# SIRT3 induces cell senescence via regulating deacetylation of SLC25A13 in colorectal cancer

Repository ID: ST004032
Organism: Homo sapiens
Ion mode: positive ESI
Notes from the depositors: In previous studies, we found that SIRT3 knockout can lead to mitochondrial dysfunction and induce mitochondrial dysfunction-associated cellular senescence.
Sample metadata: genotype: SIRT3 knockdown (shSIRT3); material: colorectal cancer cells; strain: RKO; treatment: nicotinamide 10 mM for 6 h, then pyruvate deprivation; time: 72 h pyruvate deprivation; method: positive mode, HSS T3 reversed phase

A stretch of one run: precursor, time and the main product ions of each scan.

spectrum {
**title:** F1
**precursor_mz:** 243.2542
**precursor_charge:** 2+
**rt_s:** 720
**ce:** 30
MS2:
(57.070 83%)
(62.061 9%)
(71.086 43%)
(85.101 20%)
(88.076 28%)
(212.236 6%)
(228.231 6%)
(230.247 31%)
(243.254 19%)
(256.262 100%)
(257.265 15%)
(299.304 15%)
(317.315 68%)
(318.318 13%)
}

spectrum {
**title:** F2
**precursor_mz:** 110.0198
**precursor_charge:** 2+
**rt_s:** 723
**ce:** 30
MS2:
(77.999 10%)
(87.004 100%)
(87.506 6%)
(88.004 18%)
(96.009 18%)
(97.010 16%)
(98.512 18%)
(99.512 5%)
(113.963 22%)
(115.964 5%)
(131.974 14%)
}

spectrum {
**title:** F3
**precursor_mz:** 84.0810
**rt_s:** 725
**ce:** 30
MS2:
(53.003 11%)
(56.050 100%)
(84.081 37%)
}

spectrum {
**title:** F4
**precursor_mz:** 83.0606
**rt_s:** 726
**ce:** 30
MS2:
(55.055 11%)
(56.050 44%)
(65.915 5%)
(80.940 5%)
(83.061 100%)
}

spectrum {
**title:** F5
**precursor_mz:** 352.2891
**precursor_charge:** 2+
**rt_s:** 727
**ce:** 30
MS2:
(57.071 9%)
(71.086 6%)
(81.070 5%)
(83.086 4%)
(85.101 5%)
(86.097 7%)
(95.086 9%)
(109.101 5%)
(125.000 4%)
(184.073 100%)
(185.076 5%)
(264.267 32%)
(265.270 8%)
(335.293 4%)
}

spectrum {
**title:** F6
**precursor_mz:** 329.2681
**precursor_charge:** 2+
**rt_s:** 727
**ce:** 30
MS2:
(57.070 7%)
(71.086 4%)
(81.070 4%)
(86.097 10%)
(95.086 3%)
(98.984 4%)
(124.999 5%)
(184.073 100%)
(185.076 5%)
(228.231 3%)
(236.236 13%)
(264.267 43%)
(265.271 9%)
(520.468 6%)
}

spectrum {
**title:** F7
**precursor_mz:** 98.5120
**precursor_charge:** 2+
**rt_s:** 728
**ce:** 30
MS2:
(53.039 7%)
(55.055 13%)
(57.034 3%)
(68.641 4%)
(68.645 5%)
(70.066 14%)
(79.055 24%)
(81.070 100%)
(96.842 4%)
(100.076 12%)
}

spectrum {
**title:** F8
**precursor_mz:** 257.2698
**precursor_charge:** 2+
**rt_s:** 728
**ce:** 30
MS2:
(57.071 100%)
(71.086 61%)
(85.101 30%)
(88.076 32%)
(230.247 22%)
(248.265 7%)
(257.269 62%)
(284.293 69%)
(285.297 12%)
(317.315 48%)
(318.319 9%)
(327.335 7%)
(345.346 48%)
(346.350 9%)
}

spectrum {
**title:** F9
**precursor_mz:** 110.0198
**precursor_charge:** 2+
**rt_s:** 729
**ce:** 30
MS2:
(67.628 5%)
(77.999 10%)
(87.004 100%)
(87.506 6%)
(88.004 22%)
(96.009 17%)
(97.010 22%)
(98.512 19%)
(99.512 6%)
(113.964 24%)
(115.964 7%)
(131.974 12%)
(133.974 3%)
}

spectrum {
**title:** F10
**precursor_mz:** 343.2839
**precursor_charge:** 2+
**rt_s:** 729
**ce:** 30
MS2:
(57.070 6%)
(71.086 4%)
(81.070 5%)
(83.086 4%)
(86.097 11%)
(95.086 6%)
(124.999 5%)
(184.073 100%)
(185.076 6%)
(240.267 10%)
(264.267 53%)
(265.271 9%)
(298.254 6%)
(327.234 5%)
}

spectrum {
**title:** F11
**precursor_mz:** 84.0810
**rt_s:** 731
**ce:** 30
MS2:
(53.003 16%)
(56.050 100%)
(84.081 37%)
}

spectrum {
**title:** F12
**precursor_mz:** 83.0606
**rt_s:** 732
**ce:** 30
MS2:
(56.050 26%)
(66.035 2%)
(83.061 100%)
}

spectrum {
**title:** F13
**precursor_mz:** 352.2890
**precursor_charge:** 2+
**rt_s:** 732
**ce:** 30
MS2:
(57.070 13%)
(67.055 7%)
(69.070 5%)
(71.086 6%)
(81.070 11%)
(86.097 7%)
(95.086 12%)
(109.101 10%)
(123.117 5%)
(184.073 100%)
(185.076 6%)
(264.267 33%)
(265.271 6%)
(335.293 21%)
}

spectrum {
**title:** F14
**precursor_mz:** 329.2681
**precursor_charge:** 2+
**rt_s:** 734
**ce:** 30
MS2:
(57.070 5%)
(71.086 4%)
(86.097 10%)
(124.999 5%)
(184.073 100%)
(185.076 5%)
(228.231 3%)
(236.236 12%)
(264.267 46%)
(265.271 9%)
}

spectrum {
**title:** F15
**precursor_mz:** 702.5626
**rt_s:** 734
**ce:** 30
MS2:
(86.097 7%)
(124.999 3%)
(184.073 100%)
(185.076 4%)
}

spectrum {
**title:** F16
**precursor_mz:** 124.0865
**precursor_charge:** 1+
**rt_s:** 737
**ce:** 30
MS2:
(83.061 5%)
(124.087 100%)
}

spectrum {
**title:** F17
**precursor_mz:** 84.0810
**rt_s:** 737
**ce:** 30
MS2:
(56.050 100%)
(63.040 8%)
(84.081 82%)
}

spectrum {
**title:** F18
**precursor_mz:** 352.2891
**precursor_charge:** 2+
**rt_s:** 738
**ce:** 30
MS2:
(57.070 14%)
(71.086 11%)
(81.070 18%)
(86.097 9%)
(95.086 22%)
(109.101 12%)
(123.117 9%)
(184.073 100%)
(185.076 8%)
(264.267 34%)
(265.270 7%)
(317.283 7%)
(335.292 33%)
(336.294 7%)
}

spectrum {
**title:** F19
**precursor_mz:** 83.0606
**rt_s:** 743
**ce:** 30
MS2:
(50.103 2%)
(50.499 2%)
(55.055 2%)
(56.050 20%)
(59.262 2%)
(67.627 2%)
(68.139 20%)
(83.061 100%)
}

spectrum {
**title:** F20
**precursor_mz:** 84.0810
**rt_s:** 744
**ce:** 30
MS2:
(53.003 10%)
(56.050 100%)
(84.081 82%)
}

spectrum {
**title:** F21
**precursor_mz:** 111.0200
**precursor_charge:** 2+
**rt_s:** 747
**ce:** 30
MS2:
(88.004 89%)
(88.503 8%)
(89.002 25%)
(97.010 100%)
(98.007 24%)
(99.512 42%)
(100.510 9%)
(106.015 7%)
(108.518 13%)
(111.020 9%)
(115.964 22%)
(116.972 8%)
(117.959 7%)
(133.974 14%)
}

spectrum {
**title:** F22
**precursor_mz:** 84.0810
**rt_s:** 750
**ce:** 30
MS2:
(55.951 7%)
(56.050 89%)
(69.057 38%)
(84.081 100%)
}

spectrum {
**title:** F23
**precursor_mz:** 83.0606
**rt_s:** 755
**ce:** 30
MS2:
(55.055 7%)
(56.050 12%)
(59.735 2%)
(61.410 2%)
(67.160 2%)
(67.703 6%)
(67.707 20%)
(69.509 2%)
(83.061 100%)
}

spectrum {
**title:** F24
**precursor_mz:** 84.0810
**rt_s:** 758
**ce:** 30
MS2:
(56.050 84%)
(84.081 100%)
}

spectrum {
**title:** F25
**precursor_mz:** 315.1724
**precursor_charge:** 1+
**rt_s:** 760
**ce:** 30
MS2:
(91.054 20%)
(117.070 100%)
(118.073 7%)
}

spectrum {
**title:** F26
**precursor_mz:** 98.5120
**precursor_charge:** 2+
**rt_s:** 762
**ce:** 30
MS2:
(56.942 21%)
(57.034 17%)
(69.135 42%)
(70.066 24%)
(72.937 24%)
(81.070 100%)
(96.842 24%)
(100.076 28%)
(144.832 16%)
(158.149 17%)
}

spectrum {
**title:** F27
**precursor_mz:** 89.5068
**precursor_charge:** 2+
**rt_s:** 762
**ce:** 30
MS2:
(55.055 25%)
(70.647 3%)
(70.651 4%)
(72.045 23%)
(72.081 100%)
(73.065 14%)
(87.004 19%)
(113.963 21%)
(131.974 14%)
}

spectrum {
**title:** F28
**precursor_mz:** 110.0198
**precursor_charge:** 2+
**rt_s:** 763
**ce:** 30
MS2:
(77.999 8%)
(87.004 100%)
(87.506 6%)
(89.507 3%)
(96.009 18%)
(98.512 22%)
(110.020 4%)
(113.963 25%)
(131.974 12%)
}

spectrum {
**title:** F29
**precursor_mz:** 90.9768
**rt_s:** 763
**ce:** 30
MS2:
(62.982 96%)
(65.039 86%)
(66.033 46%)
(70.049 54%)
(73.084 100%)
(73.922 46%)
}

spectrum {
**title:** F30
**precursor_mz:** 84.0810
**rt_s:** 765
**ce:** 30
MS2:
(53.003 9%)
(56.050 67%)
(84.081 100%)
}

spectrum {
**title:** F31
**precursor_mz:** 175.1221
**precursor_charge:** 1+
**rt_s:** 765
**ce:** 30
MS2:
(146.083 3%)
(175.122 100%)
}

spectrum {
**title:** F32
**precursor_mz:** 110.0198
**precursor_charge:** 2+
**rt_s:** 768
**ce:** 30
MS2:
(77.999 9%)
(87.004 100%)
(87.506 4%)
(88.004 6%)
(96.009 19%)
(97.010 7%)
(98.512 24%)
(110.020 4%)
(113.964 22%)
(131.974 14%)
(154.989 3%)
}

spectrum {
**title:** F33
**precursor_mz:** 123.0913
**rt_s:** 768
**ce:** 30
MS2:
(69.943 7%)
(80.050 5%)
(82.065 2%)
(83.061 28%)
(123.091 100%)
}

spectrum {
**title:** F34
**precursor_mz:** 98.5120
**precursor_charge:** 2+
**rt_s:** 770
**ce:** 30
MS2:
(55.055 25%)
(57.045 14%)
(68.203 29%)
(68.207 13%)
(70.066 32%)
(71.061 8%)
(79.054 28%)
(81.070 100%)
(82.029 13%)
(96.841 25%)
(100.076 89%)
(138.784 5%)
}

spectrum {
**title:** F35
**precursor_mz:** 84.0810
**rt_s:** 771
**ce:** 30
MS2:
(56.050 69%)
(69.058 8%)
(84.081 100%)
}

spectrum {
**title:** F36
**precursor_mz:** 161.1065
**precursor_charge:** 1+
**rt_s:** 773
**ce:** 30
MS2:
(146.083 2%)
(161.107 100%)
}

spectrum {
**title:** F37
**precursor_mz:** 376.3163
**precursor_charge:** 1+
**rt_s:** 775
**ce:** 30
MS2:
(376.216 1%)
(376.268 2%)
(376.317 100%)
(376.416 1%)
}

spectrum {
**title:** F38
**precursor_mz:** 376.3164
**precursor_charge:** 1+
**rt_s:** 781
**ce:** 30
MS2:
(376.217 1%)
(376.317 100%)
(376.416 1%)
}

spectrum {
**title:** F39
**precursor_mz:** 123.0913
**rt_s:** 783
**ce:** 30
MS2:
(80.050 2%)
(82.065 7%)
(83.061 19%)
(113.073 2%)
(123.091 100%)
}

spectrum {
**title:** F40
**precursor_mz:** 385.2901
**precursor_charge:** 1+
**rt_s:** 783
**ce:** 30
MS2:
(69.070 1%)
(83.086 1%)
(184.073 1%)
(299.275 1%)
(340.301 1%)
(368.260 1%)
(385.290 100%)
}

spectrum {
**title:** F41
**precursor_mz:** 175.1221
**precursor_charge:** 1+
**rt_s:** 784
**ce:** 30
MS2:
(146.083 3%)
(175.122 100%)
}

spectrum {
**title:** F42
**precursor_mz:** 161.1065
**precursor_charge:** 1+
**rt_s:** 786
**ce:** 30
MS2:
(146.083 2%)
(161.107 100%)
}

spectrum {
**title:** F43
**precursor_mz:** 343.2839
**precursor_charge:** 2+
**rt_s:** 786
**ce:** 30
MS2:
(57.071 7%)
(71.086 4%)
(81.070 3%)
(83.086 4%)
(86.097 8%)
(95.086 5%)
(125.000 4%)
(184.073 100%)
(185.076 6%)
(240.267 6%)
(256.262 5%)
(264.267 54%)
(265.271 11%)
(298.254 4%)
}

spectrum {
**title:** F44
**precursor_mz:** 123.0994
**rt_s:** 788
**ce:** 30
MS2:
(71.029 2%)
(83.061 16%)
(96.868 2%)
(123.100 100%)
}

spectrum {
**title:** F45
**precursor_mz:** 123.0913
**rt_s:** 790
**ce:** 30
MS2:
(52.945 2%)
(60.937 2%)
(80.050 2%)
(83.061 19%)
(123.091 100%)
}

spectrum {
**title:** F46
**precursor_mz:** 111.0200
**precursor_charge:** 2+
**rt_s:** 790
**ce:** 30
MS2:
(85.040 13%)
(87.004 12%)
(87.505 14%)
(88.004 98%)
(89.002 24%)
(97.010 100%)
(98.007 26%)
(99.512 50%)
(100.510 13%)
(106.015 11%)
(108.517 15%)
(111.020 14%)
(115.964 22%)
(133.974 17%)
}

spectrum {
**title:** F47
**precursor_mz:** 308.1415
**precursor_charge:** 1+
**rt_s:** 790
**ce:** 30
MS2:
(308.068 1%)
(308.142 100%)
(308.201 1%)
(308.215 1%)
(308.290 1%)
}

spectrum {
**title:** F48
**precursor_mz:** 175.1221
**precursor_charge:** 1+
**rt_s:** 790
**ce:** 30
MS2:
(146.083 3%)
(175.122 100%)
}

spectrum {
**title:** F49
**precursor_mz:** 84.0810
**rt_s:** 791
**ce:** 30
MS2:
(53.003 10%)
(55.952 5%)
(56.050 68%)
(57.053 5%)
(69.058 7%)
(69.892 10%)
(69.896 6%)
(84.081 100%)
}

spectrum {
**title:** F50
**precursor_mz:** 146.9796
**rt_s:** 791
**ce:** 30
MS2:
(79.054 100%)
(106.065 51%)
(123.964 69%)
(132.067 59%)
}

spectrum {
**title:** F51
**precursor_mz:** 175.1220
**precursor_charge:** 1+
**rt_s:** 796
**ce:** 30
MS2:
(146.083 3%)
(175.122 100%)
}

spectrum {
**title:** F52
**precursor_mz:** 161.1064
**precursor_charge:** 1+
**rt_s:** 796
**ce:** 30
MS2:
(146.083 2%)
(161.107 100%)
}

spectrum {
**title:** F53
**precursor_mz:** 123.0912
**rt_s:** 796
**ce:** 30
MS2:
(80.050 2%)
(80.058 2%)
(83.061 21%)
(123.091 100%)
}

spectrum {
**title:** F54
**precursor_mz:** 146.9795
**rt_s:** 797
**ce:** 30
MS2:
(79.054 71%)
(123.964 100%)
(132.068 54%)
}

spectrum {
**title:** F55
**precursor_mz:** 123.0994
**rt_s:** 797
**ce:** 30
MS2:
(80.050 2%)
(82.066 2%)
(83.061 18%)
(123.100 100%)
}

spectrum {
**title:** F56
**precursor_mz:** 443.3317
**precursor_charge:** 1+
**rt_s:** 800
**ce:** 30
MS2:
(261.129 1%)
(443.332 100%)
}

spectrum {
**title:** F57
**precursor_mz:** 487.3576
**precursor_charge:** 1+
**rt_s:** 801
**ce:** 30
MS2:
(305.155 1%)
(487.358 100%)
}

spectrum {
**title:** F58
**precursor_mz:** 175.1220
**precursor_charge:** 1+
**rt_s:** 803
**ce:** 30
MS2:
(146.083 4%)
(175.122 100%)
}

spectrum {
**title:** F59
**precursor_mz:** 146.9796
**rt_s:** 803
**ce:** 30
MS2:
(79.054 80%)
(106.065 56%)
(123.964 100%)
(132.068 72%)
}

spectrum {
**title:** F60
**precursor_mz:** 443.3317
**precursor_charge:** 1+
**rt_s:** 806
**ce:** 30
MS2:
(67.944 1%)
(443.332 100%)
}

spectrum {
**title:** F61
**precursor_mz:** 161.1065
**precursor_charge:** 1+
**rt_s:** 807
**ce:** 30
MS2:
(68.093 1%)
(146.083 2%)
(161.107 100%)
}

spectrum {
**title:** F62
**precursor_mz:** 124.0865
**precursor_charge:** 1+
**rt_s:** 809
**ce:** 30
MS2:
(96.045 12%)
(124.087 100%)
}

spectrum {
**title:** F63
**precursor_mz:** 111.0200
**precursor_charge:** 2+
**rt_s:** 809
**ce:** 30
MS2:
(78.999 6%)
(88.004 100%)
(88.503 4%)
(89.002 31%)
(97.010 89%)
(98.007 26%)
(99.512 30%)
(100.510 9%)
(106.015 8%)
(108.517 9%)
(115.964 27%)
(116.972 8%)
(117.959 7%)
(133.974 14%)
}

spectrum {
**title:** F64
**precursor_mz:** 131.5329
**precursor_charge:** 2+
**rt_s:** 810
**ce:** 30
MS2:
(53.601 16%)
(69.777 28%)
(69.781 25%)
(88.004 98%)
(89.002 35%)
(96.841 20%)
(97.009 100%)
(99.512 97%)
(100.510 32%)
(108.517 36%)
(111.653 19%)
(133.974 23%)
(146.303 16%)
(149.664 15%)
}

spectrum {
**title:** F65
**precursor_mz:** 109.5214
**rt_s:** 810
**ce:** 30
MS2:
(74.998 3%)
(77.999 10%)
(86.007 4%)
(87.004 100%)
(88.004 12%)
(96.009 15%)
(97.010 10%)
(98.014 5%)
}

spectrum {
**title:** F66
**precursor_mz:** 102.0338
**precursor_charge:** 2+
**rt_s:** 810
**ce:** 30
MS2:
(56.965 100%)
(58.505 13%)
(67.510 36%)
(69.111 6%)
(70.013 8%)
(76.515 25%)
(79.018 62%)
(88.023 47%)
(90.526 11%)
(99.531 9%)
}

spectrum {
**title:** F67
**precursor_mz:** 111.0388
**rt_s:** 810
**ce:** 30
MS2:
(78.999 4%)
(88.004 100%)
(89.002 24%)
(97.010 94%)
(98.007 19%)
(106.015 10%)
}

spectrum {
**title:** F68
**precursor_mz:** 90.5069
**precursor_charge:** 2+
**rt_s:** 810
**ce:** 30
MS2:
(58.824 16%)
(64.243 17%)
(68.673 15%)
(69.896 22%)
(69.900 32%)
(72.081 100%)
(96.841 28%)
(101.930 16%)
(115.964 18%)
(125.679 16%)
}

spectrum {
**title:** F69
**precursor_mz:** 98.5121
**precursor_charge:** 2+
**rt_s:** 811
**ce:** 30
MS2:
(50.752 8%)
(54.451 7%)
(55.055 9%)
(56.943 16%)
(56.965 13%)
(57.935 34%)
(60.682 7%)
(69.541 35%)
(69.545 9%)
(72.937 13%)
(79.054 16%)
(81.070 100%)
(83.276 8%)
(130.208 8%)
}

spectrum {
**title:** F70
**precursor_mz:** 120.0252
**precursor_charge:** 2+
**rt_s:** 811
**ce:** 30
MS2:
(56.050 84%)
(56.921 51%)
(57.003 51%)
(69.753 100%)
(74.061 90%)
(75.040 51%)
(78.931 86%)
(137.281 52%)
(159.253 48%)
(181.690 57%)
(207.641 60%)
}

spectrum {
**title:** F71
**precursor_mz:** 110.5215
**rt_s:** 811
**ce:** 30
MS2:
(77.999 9%)
(78.999 3%)
(87.004 100%)
(88.004 71%)
(89.002 5%)
(96.009 14%)
(97.010 72%)
(98.007 3%)
(106.015 6%)
}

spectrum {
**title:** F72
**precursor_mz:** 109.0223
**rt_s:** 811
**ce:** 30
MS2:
(77.999 8%)
(86.007 11%)
(87.004 100%)
(96.009 18%)
}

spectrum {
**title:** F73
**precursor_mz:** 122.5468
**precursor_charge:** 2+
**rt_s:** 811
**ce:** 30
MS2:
(67.510 7%)
(69.670 6%)
(69.673 8%)
(72.937 23%)
(79.018 20%)
(79.054 18%)
(80.050 100%)
(81.070 9%)
(95.049 58%)
(96.044 49%)
(100.024 7%)
(105.033 10%)
(106.029 7%)
(124.086 79%)
}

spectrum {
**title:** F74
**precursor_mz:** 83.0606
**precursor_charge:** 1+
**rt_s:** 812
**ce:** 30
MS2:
(53.003 9%)
(55.055 11%)
(56.050 100%)
(59.053 6%)
(83.061 64%)
}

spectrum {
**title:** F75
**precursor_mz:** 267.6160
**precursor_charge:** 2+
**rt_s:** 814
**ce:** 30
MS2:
(57.070 5%)
(69.070 4%)
(71.086 5%)
(81.070 4%)
(83.086 4%)
(95.086 5%)
(136.061 100%)
(188.924 3%)
(213.955 17%)
(226.939 11%)
(244.949 5%)
(269.981 7%)
(473.172 4%)
(491.184 7%)
}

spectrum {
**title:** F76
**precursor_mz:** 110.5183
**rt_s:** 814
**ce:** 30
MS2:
(77.999 8%)
(87.004 100%)
(88.004 25%)
(96.009 19%)
(97.010 23%)
}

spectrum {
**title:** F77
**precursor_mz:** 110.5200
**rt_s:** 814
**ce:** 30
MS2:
(77.999 9%)
(87.004 100%)
(88.004 23%)
(96.009 15%)
(97.010 22%)
}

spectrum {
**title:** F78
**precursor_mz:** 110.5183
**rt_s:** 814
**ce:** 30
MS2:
(77.999 10%)
(87.004 100%)
(88.004 22%)
(96.009 16%)
(97.010 20%)
}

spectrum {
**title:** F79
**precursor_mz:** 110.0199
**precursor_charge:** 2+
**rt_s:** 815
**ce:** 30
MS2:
(77.999 8%)
(87.004 100%)
(87.506 5%)
(88.004 11%)
(96.009 17%)
(97.010 9%)
(98.512 19%)
(113.963 25%)
(115.964 3%)
(131.974 13%)
}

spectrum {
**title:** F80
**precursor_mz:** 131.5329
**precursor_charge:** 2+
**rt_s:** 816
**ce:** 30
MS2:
(69.777 13%)
(72.937 8%)
(84.045 14%)
(85.048 52%)
(86.097 100%)
(88.004 24%)
(89.940 11%)
(90.055 9%)
(90.903 36%)
(97.009 10%)
(97.016 12%)
(99.512 10%)
(125.961 8%)
(148.976 12%)
}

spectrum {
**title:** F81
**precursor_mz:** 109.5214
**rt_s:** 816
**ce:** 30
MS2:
(77.999 8%)
(86.007 5%)
(87.004 100%)
(96.009 18%)
}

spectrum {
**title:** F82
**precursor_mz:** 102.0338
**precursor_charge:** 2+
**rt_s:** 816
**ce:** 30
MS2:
(56.050 6%)
(56.965 100%)
(58.505 9%)
(60.045 34%)
(67.510 33%)
(70.013 5%)
(74.060 12%)
(76.516 26%)
(79.018 54%)
(84.045 5%)
(85.029 23%)
(88.023 40%)
(90.526 9%)
(99.531 7%)
}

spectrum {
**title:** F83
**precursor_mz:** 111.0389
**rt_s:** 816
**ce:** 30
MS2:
(78.999 4%)
(87.004 20%)
(88.004 100%)
(89.002 23%)
(97.010 93%)
(98.007 21%)
(99.013 3%)
(106.015 11%)
}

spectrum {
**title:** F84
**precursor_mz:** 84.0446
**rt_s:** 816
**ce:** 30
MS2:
(53.003 3%)
(56.050 25%)
(84.045 100%)
}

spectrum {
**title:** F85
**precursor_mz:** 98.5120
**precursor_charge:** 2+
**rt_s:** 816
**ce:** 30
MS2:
(55.055 18%)
(56.965 45%)
(57.935 15%)
(70.066 16%)
(70.381 15%)
(70.384 12%)
(72.938 12%)
(79.055 14%)
(81.070 100%)
(87.004 69%)
(95.859 11%)
(106.285 11%)
(113.964 16%)
(124.221 11%)
}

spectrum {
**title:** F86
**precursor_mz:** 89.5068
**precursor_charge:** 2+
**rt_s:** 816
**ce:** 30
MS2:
(61.029 4%)
(69.895 6%)
(72.045 5%)
(72.081 46%)
(72.937 21%)
(75.496 4%)
(77.999 4%)
(87.004 84%)
(96.009 19%)
(98.512 22%)
(108.958 6%)
(113.964 100%)
(114.966 4%)
(131.974 41%)
}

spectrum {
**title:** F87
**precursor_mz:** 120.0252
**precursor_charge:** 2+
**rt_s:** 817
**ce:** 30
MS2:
(56.050 57%)
(65.039 9%)
(69.588 8%)
(74.060 100%)
(78.931 27%)
(91.054 15%)
(92.049 7%)
(93.070 31%)
(96.842 6%)
(96.941 17%)
(102.055 30%)
(103.054 33%)
(113.964 16%)
(131.974 8%)
}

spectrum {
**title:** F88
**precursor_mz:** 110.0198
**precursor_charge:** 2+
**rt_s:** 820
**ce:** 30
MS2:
(77.999 10%)
(87.004 100%)
(87.506 5%)
(88.004 7%)
(96.009 19%)
(97.010 5%)
(98.512 16%)
(113.963 24%)
(131.974 12%)
}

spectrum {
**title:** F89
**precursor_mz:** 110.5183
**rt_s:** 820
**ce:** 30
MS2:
(77.999 8%)
(87.004 100%)
(88.004 16%)
(96.009 18%)
(97.010 15%)
}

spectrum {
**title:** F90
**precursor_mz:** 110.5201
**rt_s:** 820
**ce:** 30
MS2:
(77.999 10%)
(87.004 100%)
(88.004 19%)
(96.009 16%)
(97.010 16%)
}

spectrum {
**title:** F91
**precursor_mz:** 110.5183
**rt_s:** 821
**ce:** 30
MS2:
(77.999 9%)
(87.004 100%)
(88.004 18%)
(96.009 19%)
(97.010 16%)
}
